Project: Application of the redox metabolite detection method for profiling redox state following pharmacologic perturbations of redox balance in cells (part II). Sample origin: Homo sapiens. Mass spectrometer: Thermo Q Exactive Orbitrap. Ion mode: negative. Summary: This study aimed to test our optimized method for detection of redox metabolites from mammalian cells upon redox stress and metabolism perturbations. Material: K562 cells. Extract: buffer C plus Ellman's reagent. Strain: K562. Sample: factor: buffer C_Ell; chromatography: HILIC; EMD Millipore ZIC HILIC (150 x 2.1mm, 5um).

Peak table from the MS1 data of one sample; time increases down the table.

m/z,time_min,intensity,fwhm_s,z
559.249,8.78,8.6e4,11,1
397.117,8.78,6.6e4,15,-
664.120,8.80,7.0e5,15,-
283.114,8.80,6.7e5,11,-
211.002,8.80,4.8e5,13,-
188.021,8.80,4.8e5,15,-
436.160,8.80,4.8e5,11,1
304.079,8.80,3.2e5,12,1
152.044,8.80,2.8e5,15,-
163.074,8.80,2.7e5,28,-
328.079,8.80,2.0e5,11,-
261.132,8.80,1.8e5,10,-
396.096,8.80,1.7e5,30,-
690.321,8.80,1.2e5,11,1
224.057,8.80,1.2e5,7,-
644.271,8.80,1.1e5,5,-
445.125,8.80,1.0e5,12,-
297.883,8.80,9.4e4,13,-
155.059,8.80,8.8e4,19,-
245.053,8.80,6.5e4,13,-
350.078,8.80,6.4e4,15,-
392.202,8.80,6.2e4,6,-
238.128,8.80,6.2e4,6,-
300.086,8.80,6.1e4,11,-
649.307,8.82,9.4e4,9,-
112.052,8.83,1.0e6,26,-
334.126,8.83,2.2e5,15,1
220.179,8.83,2.1e5,29,-
387.079,8.83,1.5e5,14,-
131.048,8.83,1.1e5,13,-
191.039,8.83,1.1e5,11,-
187.098,8.83,8.2e4,17,-
341.151,8.83,7.7e4,13,-
391.065,8.83,7.0e4,13,-
254.078,8.83,6.7e4,9,-
304.069,8.83,5.9e4,9,-
371.067,8.83,5.9e4,15,-
227.994,8.83,5.7e4,9,-
383.101,8.85,6.1e5,14,-
254.016,8.85,1.0e5,11,-
357.068,8.87,4.6e5,11,1
397.089,8.87,4.6e5,10,1
255.992,8.87,3.7e5,11,-
212.066,8.87,2.0e5,15,-
382.105,8.87,1.9e5,12,-
190.018,8.87,1.4e5,15,-
116.072,8.87,1.3e5,32,-
92.048,8.87,1.1e5,9,-
151.040,8.87,1.1e5,26,-
177.041,8.87,1.0e5,19,-
97.030,8.87,1.0e5,19,-
369.085,8.87,8.6e4,10,-
417.189,8.87,8.3e4,6,-
102.056,8.87,7.9e4,15,-
387.061,8.87,7.7e4,11,-
341.073,8.87,7.4e4,13,-
245.013,8.87,7.4e4,13,-
615.196,8.87,7.3e4,9,-
282.252,8.87,7.3e4,15,-
395.100,8.87,7.2e4,6,-
265.148,8.87,6.7e4,6,-
311.062,8.87,6.4e4,6,-
413.039,8.87,6.1e4,9,-
429.152,8.87,5.8e4,15,-
339.075,8.89,1.6e5,9,-
375.079,8.89,6.3e4,13,-
168.013,8.90,7.8e5,15,-
352.094,8.90,7.1e5,11,-
166.054,8.90,4.3e5,34,-
95.934,8.90,3.1e5,6,-
365.053,8.90,2.3e5,12,-
211.083,8.90,2.0e5,13,-
307.115,8.90,1.8e5,15,1
258.062,8.90,1.8e5,10,-
297.048,8.90,1.7e5,25,-
293.036,8.90,1.7e5,10,-
171.103,8.90,1.6e5,30,-
90.971,8.90,1.6e5,30,-
224.066,8.90,1.5e5,16,-
212.003,8.90,1.4e5,19,-
125.018,8.90,1.3e5,11,-
304.954,8.90,1.0e5,11,-
235.171,8.90,1.0e5,18,-
384.105,8.90,9.3e4,12,-
205.160,8.90,8.3e4,9,-
436.057,8.90,7.6e4,11,-
399.132,8.90,7.5e4,6,-
284.117,8.90,7.2e4,4,-
226.018,8.90,7.1e4,13,-
409.100,8.90,6.5e4,6,-
143.071,8.90,6.4e4,15,-
228.081,8.90,6.3e4,6,-
239.140,8.90,6.1e4,11,-
247.059,8.92,7.3e4,12,-
385.116,8.92,6.7e4,15,-
302.959,8.94,5.2e5,9,-
125.024,8.94,2.6e5,28,-
139.980,8.94,2.4e5,11,-
194.046,8.94,2.1e5,11,-
215.022,8.94,1.9e5,13,-
76.970,8.94,1.8e5,32,-
197.943,8.94,1.6e5,11,-
226.985,8.94,1.1e5,9,-
291.072,8.94,1.0e5,25,-
74.991,8.94,9.8e4,26,-
430.009,8.94,9.2e4,9,-
239.060,8.94,8.0e4,19,-
256.996,8.94,7.3e4,6,-
155.993,8.94,6.8e4,11,-
448.020,8.94,6.3e4,6,-
249.056,8.94,5.8e4,9,-
548.172,8.94,5.6e4,6,-
246.020,8.96,6.6e4,11,-
140.984,8.97,8.0e5,15,-
83.014,8.97,7.9e5,71,-
95.014,8.97,5.8e5,24,-
280.977,8.97,5.7e5,9,-
494.047,8.97,3.2e5,6,1
151.985,8.97,2.2e5,13,-
140.982,8.97,2.0e5,11,-
153.017,8.97,2.0e5,11,-
275.054,8.97,1.9e5,11,-
141.017,8.97,1.6e5,13,-
277.033,8.97,1.6e5,12,-
143.976,8.97,1.5e5,13,-
321.095,8.97,1.4e5,5,-
321.047,8.97,1.3e5,17,1
154.015,8.97,1.1e5,28,-
247.004,8.97,1.0e5,10,-
110.025,8.97,1.0e5,17,-
282.973,8.97,1.0e5,9,-
425.147,8.97,9.9e4,9,-
332.012,8.97,9.9e4,16,-
131.024,8.97,9.6e4,28,-
243.028,8.97,8.9e4,7,-
269.088,8.97,8.7e4,11,-
411.013,8.97,8.3e4,6,-
287.010,8.97,7.6e4,9,-
317.025,8.97,7.2e4,6,-
329.013,8.97,7.0e4,6,-
312.172,8.97,6.9e4,13,-
226.002,8.97,6.7e4,6,-
370.100,8.97,6.6e4,6,-
331.018,8.97,6.3e4,9,-
509.030,8.97,5.9e4,6,-
265.057,8.99,2.8e5,11,-
547.169,8.99,1.2e5,13,-
419.068,8.99,8.9e4,9,-
326.188,8.99,6.0e4,13,-
359.120,9.01,7.3e5,11,1
149.046,9.01,4.5e5,17,-
353.073,9.01,2.8e5,15,-
72.993,9.01,2.7e5,45,-
421.227,9.01,2.5e5,13,1
270.011,9.01,2.4e5,9,-
383.986,9.01,1.7e5,13,1
100.986,9.01,1.6e5,30,-
245.030,9.01,1.5e5,13,-
88.012,9.01,1.5e5,11,-
157.087,9.01,1.1e5,30,-
250.046,9.01,9.7e4,6,-
487.048,9.01,8.1e4,6,-
395.084,9.01,7.9e4,11,-
544.087,9.01,7.7e4,6,-
427.128,9.01,7.3e4,13,-
379.017,9.01,7.1e4,10,-
329.996,9.01,7.1e4,13,-
278.982,9.01,7.1e4,6,-
526.120,9.01,7.0e4,9,-
293.052,9.01,6.8e4,13,-
720.065,9.01,6.6e4,9,-
426.938,9.01,6.5e4,15,-
410.040,9.01,6.0e4,6,-
350.023,9.01,6.0e4,11,-
624.228,9.01,5.8e4,17,-
559.134,9.03,9.4e4,11,1
309.916,9.05,7.0e5,10,1
397.080,9.05,4.8e5,12,1
181.029,9.05,4.5e5,15,-
401.058,9.05,4.4e5,14,1
229.977,9.05,4.0e5,9,-
381.032,9.05,3.2e5,10,1
155.066,9.05,3.1e5,13,-
231.099,9.05,2.9e5,12,-
227.104,9.05,2.7e5,12,-
130.087,9.05,2.7e5,13,-
435.079,9.05,2.4e5,10,1
139.992,9.05,2.4e5,15,-
663.151,9.05,2.2e5,10,1
313.061,9.05,2.2e5,12,1
342.060,9.05,2.1e5,8,-
803.098,9.05,2.1e5,9,-
678.139,9.05,2.0e5,9,1
335.062,9.05,2.0e5,12,-
354.058,9.05,1.9e5,9,-
102.028,9.05,1.7e5,26,-
101.061,9.05,1.6e5,32,-
396.084,9.05,1.6e5,9,-
239.065,9.05,1.4e5,8,-
134.047,9.05,1.3e5,13,-
